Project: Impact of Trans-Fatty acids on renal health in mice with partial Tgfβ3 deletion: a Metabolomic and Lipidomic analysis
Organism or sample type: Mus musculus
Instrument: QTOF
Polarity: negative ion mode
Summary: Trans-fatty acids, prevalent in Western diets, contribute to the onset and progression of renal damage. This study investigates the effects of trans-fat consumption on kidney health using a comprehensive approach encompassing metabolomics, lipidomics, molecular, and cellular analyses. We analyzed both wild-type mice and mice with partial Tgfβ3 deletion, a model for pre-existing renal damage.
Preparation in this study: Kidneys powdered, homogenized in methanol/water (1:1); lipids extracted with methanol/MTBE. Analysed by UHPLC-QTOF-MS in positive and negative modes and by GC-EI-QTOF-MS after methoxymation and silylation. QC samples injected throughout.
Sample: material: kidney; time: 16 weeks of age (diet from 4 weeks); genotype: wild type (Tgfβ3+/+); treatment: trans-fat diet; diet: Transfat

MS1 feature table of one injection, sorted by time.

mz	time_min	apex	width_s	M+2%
470.821	32.71	1.8e3	28	-
534.806	32.71	1.6e3	18	-
318.892	32.71	1.6e3	14	-
380.922	32.71	1.5e3	32	-
56.944	32.71	1.4e3	33	-
524.849	32.71	1.3e3	88	-
116.986	32.71	1.3e3	119	-
462.979	32.71	1.3e3	15	-
404.978	32.71	1.1e3	9	-
465.821	32.71	1.0e3	13	-
242.943	32.72	3.1e3	17	-
276.895	32.72	2.9e3	15	-
333.077	32.72	2.3e3	8	-
253.919	32.72	2.3e3	12	-
403.984	32.72	2.0e3	6	-
163.926	32.72	2.0e3	23	-
275.902	32.72	1.9e3	19	-
165.937	32.72	1.8e3	16	-
452.846	32.72	1.8e3	22	-
540.053	32.72	1.6e3	5	-
267.934	32.72	1.6e3	13	-
536.807	32.72	1.6e3	42	-
602.790	32.72	1.6e3	33	-
178.953	32.72	1.5e3	30	-
372.899	32.72	1.4e3	12	-
586.817	32.72	1.2e3	12	-
440.886	32.72	1.1e3	14	-
554.032	32.72	1.1e3	6	-
206.973	32.74	3.1e3	13	-
162.982	32.74	3.0e3	13	-
128.997	32.74	2.7e3	16	-
437.815	32.74	2.4e3	9	-
494.031	32.74	1.7e3	7	-
157.931	32.74	1.3e3	39	-
214.922	32.74	1.3e3	7	-
480.816	32.74	1.3e3	47	-
511.826	32.74	1.2e3	14	-
482.810	32.74	1.2e3	19	-
116.897	32.74	1.1e3	14	-
524.041	32.76	3.0e3	8	-
538.024	32.76	1.6e3	7	-
514.013	32.76	1.6e3	4	-
215.866	32.76	1.4e3	13	-
421.840	32.76	1.0e3	14	-
439.813	32.76	1.0e3	12	-
456.007	32.77	3.4e3	6	-
469.987	32.77	2.5e3	5	-
485.140	32.77	2.5e3	9	-
480.015	32.77	2.4e3	8	-
220.978	32.77	2.4e3	11	-
118.895	32.77	2.2e3	75	-
455.790	32.77	1.9e3	19	-
467.040	32.77	1.6e3	7	-
150.962	32.77	1.6e3	16	-
188.946	32.77	1.5e3	8	-
147.011	32.77	1.4e3	12	-
494.066	32.77	1.3e3	6	-
321.940	32.77	1.3e3	19	-
199.900	32.77	1.1e3	12	-
293.877	32.77	1.1e3	31	-
310.859	32.77	1.1e3	10	-
171.875	32.77	1.0e3	12	-
458.002	32.79	2.8e3	9	-
338.984	32.79	2.7e3	9	-
272.979	32.79	1.8e3	24	-
366.906	32.79	1.7e3	21	-
152.898	32.79	1.4e3	11	-
294.882	32.79	1.4e3	13	-
144.871	32.79	1.4e3	9	-
123.005	32.79	1.3e3	16	-
147.963	32.79	1.3e3	7	-
203.889	32.79	1.3e3	9	-
216.870	32.79	1.1e3	9	-
293.987	32.79	1.1e3	11	-
225.897	32.79	1.1e3	11	-
392.879	32.79	1.1e3	7	-
444.005	32.79	1.0e3	7	-
420.841	32.81	3.3e3	14	-
373.954	32.81	3.3e3	7	-
162.839	32.81	2.5e3	9	-
294.991	32.81	2.4e3	9	-
222.983	32.81	2.3e3	19	-
122.931	32.81	2.2e3	17	-
123.878	32.81	1.9e3	10	-
375.843	32.81	1.8e3	12	-
328.956	32.81	1.8e3	6	-
254.933	32.81	1.8e3	6	-
305.861	32.81	1.7e3	16	-
248.883	32.81	1.6e3	11	-
128.900	32.81	1.5e3	11	-
118.944	32.81	1.5e3	14	-
120.991	32.81	1.5e3	35	-
532.018	32.81	1.4e3	9	-
453.788	32.81	1.4e3	22	-
299.932	32.81	1.3e3	5	-
224.907	32.81	1.2e3	39	-
488.828	32.81	1.2e3	10	-
99.926	32.82	3.2e3	14	-
1065.992	32.82	3.2e3	16	-
406.855	32.82	3.1e3	24	-
263.866	32.82	2.8e3	13	-
130.888	32.82	2.7e3	13	-
160.842	32.82	2.3e3	11	-
375.950	32.82	1.8e3	7	-
264.965	32.82	1.8e3	9	-
350.860	32.82	1.6e3	12	-
309.859	32.82	1.6e3	21	-
306.861	32.82	1.5e3	19	-
95.952	32.82	1.3e3	18	-
195.947	32.82	1.2e3	13	-
512.974	32.82	1.1e3	58	-
246.932	32.84	1.4e3	24	-
521.775	32.84	1.4e3	19	-
162.933	32.84	1.3e3	18	-
186.980	32.84	1.3e3	12	-
525.774	32.84	1.1e3	9	-
270.865	32.84	1.1e3	7	-
200.987	32.84	1.0e3	8	-
137.900	32.86	1.8e3	16	-
523.776	32.86	1.8e3	17	-
112.932	32.86	1.5e3	35	-
443.830	32.86	1.4e3	16	-
191.000	32.86	1.2e3	33	-
457.785	32.86	1.1e3	14	-
122.976	32.86	1.1e3	7	-
104.996	32.87	1.4e3	40	-
1045.935	32.87	1.3e3	134	-
328.983	32.87	1.1e3	23	-
792.951	32.87	1.1e3	40	-
184.920	32.87	1.0e3	13	-
316.947	32.87	1.0e3	30	-
258.982	32.89	1.4e3	32	-
138.891	32.89	1.1e3	35	-
218.986	32.91	1.2e3	33	-
626.970	32.91	1.1e3	69	-
544.819	32.92	1.8e3	36	-
339.862	32.94	2.4e3	35	-
394.975	32.94	1.6e3	42	-
325.904	32.94	1.6e3	42	-
692.749	32.94	1.3e3	38	-
562.970	32.94	1.2e3	55	-
760.734	32.94	1.1e3	29	-
239.066	32.96	1.6e3	41	-
398.889	32.96	1.4e3	31	-
119.931	32.96	1.3e3	27	-
546.815	32.96	1.3e3	26	-
93.999	32.96	1.2e3	30	-
592.964	32.97	2.2e3	66	-
330.896	32.97	2.0e3	38	-
68.996	32.97	1.5e3	83	-
398.887	32.97	1.5e3	17	-
120.898	32.97	1.3e3	11	-
826.956	32.97	1.2e3	36	-
136.895	32.99	1.6e3	26	-
612.967	32.99	1.3e3	71	-
758.737	33.01	1.3e3	38	-
676.967	33.01	1.1e3	64	-
206.874	33.02	1.7e3	34	-
642.960	33.02	1.5e3	85	-
462.880	33.02	1.5e3	113	-
116.879	33.02	1.4e3	33	-
726.963	33.02	1.2e3	33	-
106.926	33.04	1.9e3	45	-
148.940	33.06	1.7e3	40	-
114.931	33.06	1.7e3	38	-
246.917	33.06	1.5e3	22	-
624.762	33.06	1.5e3	43	-
147.011	33.06	1.4e3	19	-
795.718	33.06	1.3e3	40	-
296.870	33.06	1.1e3	33	-
260.916	33.07	2.3e3	113	-
404.850	33.07	1.8e3	27	-
800.956	33.09	1.2e3	53	-
341.860	33.11	1.2e3	40	-
105.931	33.11	1.1e3	37	-
492.908	33.12	1.1e3	33	-
216.909	33.14	1.2e3	32	-
194.897	33.14	1.2e3	45	-
396.893	33.16	3.1e3	38	-
194.924	33.16	3.1e3	41	-
296.914	33.16	3.0e3	36	-
298.909	33.16	1.4e3	32	-
674.779	33.16	1.3e3	37	-
442.911	33.16	1.0e3	23	-
214.912	33.17	2.1e3	33	-
348.907	33.17	1.2e3	33	-
272.977	33.17	1.1e3	6	-
692.895	33.17	1.1e3	30	-
530.866	33.17	1.1e3	18	-
542.905	33.19	1.5e3	30	-
592.902	33.19	1.4e3	26	-
116.928	33.19	1.2e3	36	-
742.892	33.19	1.2e3	29	-
612.805	33.19	1.2e3	34	-
346.911	33.21	2.1e3	36	-
642.899	33.21	1.3e3	29	-
172.909	33.22	1.2e3	34	-
208.870	33.22	1.2e3	23	-
606.791	33.22	1.2e3	92	-
118.874	33.22	1.1e3	23	-
410.840	33.22	1.1e3	32	-
219.952	33.24	2.2e3	91	-
475.837	33.24	1.3e3	29	-
680.791	33.24	1.2e3	27	-
200.940	33.26	2.3e3	39	-
776.960	33.26	1.2e3	33	-
392.912	33.26	1.2e3	34	-
956.965	33.26	1.2e3	98	-
1023.976	33.27	2.6e3	773	-
662.963	33.27	1.2e3	59	-
376.926	33.29	1.5e3	39	-
141.889	33.29	1.4e3	39	-
792.888	33.29	1.1e3	30	-
545.969	33.29	1.0e3	32	-
203.973	33.31	1.9e3	31	-
143.941	33.31	1.5e3	15	-
393.894	33.31	1.2e3	37	-
528.852	33.31	1.2e3	28	-
842.884	33.31	1.0e3	27	-
164.895	33.32	3.0e3	41	-
353.899	33.32	1.6e3	72	-
692.957	33.32	1.5e3	74	-
98.938	33.32	1.3e3	7	-
514.875	33.32	1.2e3	26	-
712.960	33.32	1.1e3	36	-
595.966	33.34	1.6e3	57	-
206.942	33.36	2.6e3	37	-
170.912	33.36	2.2e3	35	-
203.941	33.37	2.5e3	36	-
188.945	33.37	2.0e3	27	-
742.954	33.39	1.3e3	86	-
1061.635	33.39	1.1e3	30	-
186.934	33.41	2.4e3	118	-
96.939	33.41	1.7e3	49	-
539.896	33.41	1.3e3	81	-
1075.616	33.41	1.1e3	31	-
148.900	33.42	3.1e3	42	-
174.908	33.42	2.6e3	35	-
404.847	33.42	2.1e3	33	-
129.937	33.42	1.7e3	53	-
175.910	33.42	1.4e3	35	-
147.893	33.42	1.2e3	36	-
372.898	33.42	1.0e3	24	-
142.944	33.44	3.4e3	41	-
349.904	33.44	2.9e3	26	68
187.942	33.44	2.4e3	38	-
512.873	33.44	2.3e3	15	-
481.856	33.44	2.1e3	12	-
380.922	33.44	2.0e3	30	-
56.964	33.44	1.9e3	10	-
217.952	33.44	1.9e3	36	-
178.911	33.44	1.8e3	34	-
143.938	33.44	1.7e3	7	-
536.807	33.44	1.6e3	11	-
485.855	33.44	1.5e3	32	-
658.805	33.44	1.5e3	10	-
363.883	33.44	1.5e3	13	-
97.946	33.44	1.4e3	35	-
660.808	33.44	1.3e3	30	-
604.792	33.44	1.3e3	129	-
488.788	33.44	1.2e3	38	-
672.778	33.44	1.1e3	37	-
334.865	33.46	3.1e3	12	-
526.851	33.46	2.4e3	28	-
303.913	33.46	2.3e3	9	-
483.856	33.46	2.1e3	19	-
534.806	33.46	2.0e3	9	-
308.906	33.46	1.8e3	17	-
557.870	33.46	1.5e3	13	-
750.720	33.46	1.4e3	9	-
670.774	33.46	1.3e3	37	-
234.887	33.46	1.1e3	17	-
158.868	33.46	1.1e3	35	-
231.932	33.47	3.2e3	24	-
388.874	33.47	2.8e3	13	-
465.821	33.47	2.5e3	8	-
232.892	33.47	2.4e3	10	-
598.777	33.47	2.0e3	8	-
486.791	33.47	1.6e3	18	-
538.803	33.47	1.5e3	12	-
666.765	33.47	1.5e3	8	-
682.738	33.47	1.5e3	9	-
449.847	33.47	1.4e3	6	-
630.729	33.47	1.3e3	8	-
732.739	33.47	1.2e3	4	-
664.767	33.47	1.1e3	6	-
136.863	33.49	3.3e3	15	-
290.928	33.49	2.8e3	11	-
983.992	33.49	2.8e3	33	-
614.755	33.49	2.6e3	8	-
434.871	33.49	2.5e3	8	-
144.958	33.49	2.4e3	64	-
275.902	33.49	2.3e3	13	-
318.891	33.49	2.3e3	8	-
289.936	33.49	2.2e3	10	-
612.757	33.49	2.2e3	8	-
86.976	33.49	2.0e3	12	-
1077.997	33.49	1.6e3	17	-
684.738	33.49	1.6e3	8	-
497.840	33.49	1.5e3	8	-
464.830	33.49	1.4e3	9	-
70.999	33.49	1.3e3	23	-
246.886	33.49	1.3e3	7	-
616.753	33.51	2.3e3	9	-
439.812	33.51	2.1e3	7	-
470.821	33.51	2.1e3	15	-
286.954	33.51	2.0e3	10	-
213.917	33.51	2.0e3	15	-
452.847	33.51	2.0e3	9	-
115.991	33.51	1.9e3	19	-
178.951	33.51	1.9e3	8	-
600.778	33.51	1.7e3	9	-
347.820	33.51	1.5e3	4	-
157.931	33.51	1.5e3	43	-
116.986	33.51	1.4e3	30	-
124.928	33.51	1.3e3	20	-
1031.976	33.51	1.3e3	18	-
307.912	33.51	1.3e3	10	-
550.793	33.51	1.2e3	4	-
206.922	33.51	1.1e3	10	-
597.781	33.51	1.0e3	5	-
310.859	33.52	3.0e3	11	-
1065.993	33.52	2.7e3	9	-
339.874	33.52	2.5e3	11	-
88.934	33.52	2.4e3	18	-
209.927	33.52	2.3e3	29	-
583.750	33.52	2.3e3	8	-
211.919	33.52	2.3e3	14	-
326.835	33.52	2.3e3	8	-
420.843	33.52	2.1e3	33	-
306.860	33.52	2.1e3	5	-
480.811	33.52	2.1e3	10	-
435.817	33.52	1.9e3	8	-
585.750	33.52	1.9e3	5	-
120.939	33.52	1.9e3	22	-
567.773	33.52	1.9e3	5	-
454.846	33.52	1.8e3	9	-
511.828	33.52	1.7e3	10	-
521.776	33.52	1.7e3	6	-
274.860	33.52	1.6e3	26	-
505.802	33.52	1.5e3	6	-
140.995	33.52	1.5e3	91	-
651.738	33.52	1.5e3	5	-
456.793	33.52	1.4e3	4	-
312.857	33.52	1.4e3	10	-
87.925	33.52	1.3e3	26	-
569.772	33.52	1.3e3	4	-
90.925	33.52	1.3e3	9	-
321.940	33.52	1.3e3	8	-
120.897	33.52	1.3e3	37	-
194.951	33.52	1.1e3	6	-
824.945	33.52	1.1e3	50	-
390.908	33.52	1.0e3	41	-
482.810	33.54	3.3e3	7	-
305.861	33.54	3.3e3	9	-
122.931	33.54	3.1e3	14	-
164.928	33.54	2.9e3	14	-
272.979	33.54	2.9e3	8	-
215.867	33.54	2.8e3	16	-
222.983	33.54	2.7e3	7	-
302.928	33.54	2.6e3	13	-
695.959	33.54	2.5e3	57	-
162.933	33.54	2.1e3	34	-
452.792	33.54	1.9e3	5	-
171.875	33.54	1.9e3	27	-
421.838	33.54	1.9e3	8	-
112.932	33.54	1.9e3	16	-
246.931	33.54	1.8e3	6	-
204.891	33.54	1.8e3	25	-
292.890	33.54	1.8e3	4	-
258.983	33.54	1.8e3	9	-
457.788	33.54	1.7e3	12	-
117.935	33.54	1.7e3	47	-
311.912	33.54	1.6e3	5	-
441.816	33.54	1.5e3	4	-
166.922	33.54	1.5e3	11	-
340.917	33.54	1.5e3	8	-
236.905	33.54	1.5e3	4	-
523.778	33.54	1.5e3	4	-
500.787	33.54	1.5e3	34	-
420.793	33.54	1.4e3	5	-
368.052	33.54	1.3e3	8	-
110.911	33.54	1.0e3	7	-
1115.990	33.56	2.5e3	10	-
107.907	33.56	2.4e3	10	-
361.907	33.56	2.3e3	5	-
248.884	33.56	2.0e3	13	-
322.978	33.56	1.7e3	4	-
214.927	33.56	1.5e3	10	-
235.896	33.56	1.3e3	5	-
890.951	33.56	1.2e3	5	-
147.899	33.56	1.1e3	6	-
128.900	33.57	3.1e3	8	-
168.990	33.57	3.1e3	12	-
95.953	33.57	3.0e3	10	-
272.864	33.57	2.9e3	14	-
444.973	33.57	2.5e3	6	-
301.883	33.57	2.2e3	5	-
188.987	33.57	2.1e3	9	-
650.966	33.57	2.0e3	59	-
